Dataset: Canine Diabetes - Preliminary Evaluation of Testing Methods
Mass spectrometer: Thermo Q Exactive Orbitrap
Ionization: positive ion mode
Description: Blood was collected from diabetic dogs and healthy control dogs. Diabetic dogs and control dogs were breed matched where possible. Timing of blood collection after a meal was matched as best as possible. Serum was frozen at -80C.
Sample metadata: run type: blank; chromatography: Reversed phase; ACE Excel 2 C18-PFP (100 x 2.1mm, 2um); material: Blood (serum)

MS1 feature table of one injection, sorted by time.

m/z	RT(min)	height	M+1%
82.0220	9.98	4.3e5	-
73.5316	9.98	1.3e5	-
159.0318	9.99	9.3e4	-
200.1640	9.99	4.2e5	-
301.1060	9.99	1.2e5	33
382.0566	9.99	9.2e4	-
273.0749	9.99	5.1e5	5
304.1145	9.99	4.3e5	16
343.1255	9.99	3.3e5	17
402.1325	9.99	3.2e5	28
201.5701	9.99	3.1e5	26
175.5354	9.99	3.0e5	22
305.0434	9.99	2.6e5	20
361.1059	9.99	2.4e5	-
377.0781	9.99	2.3e5	27
97.0760	9.99	1.9e5	-
882.3319	9.99	1.8e5	53
441.6695	9.99	1.6e5	52
182.5437	9.99	1.6e5	-
582.2327	9.99	1.4e5	55
84.0575	9.99	1.2e5	-
98.0963	9.99	1.0e5	-
165.5498	9.99	8.9e4	34
367.2079	9.99	8.7e4	-
147.0438	10.00	5.7e5	10
119.0490	10.00	5.4e5	8
223.0491	10.00	4.2e5	20
607.2222	10.00	3.6e5	33
601.2060	10.00	3.6e5	32
346.0699	10.00	3.1e5	18
326.0963	10.00	3.0e5	17
107.0485	10.00	2.7e5	-
385.6063	10.00	2.5e5	33
164.0684	10.00	2.4e5	30
413.6377	10.00	2.1e5	41
160.5493	10.00	1.9e5	-
140.0358	10.00	1.8e5	-
208.0595	10.00	1.4e5	-
132.5122	10.00	1.3e5	-
193.0443	10.00	1.1e5	-
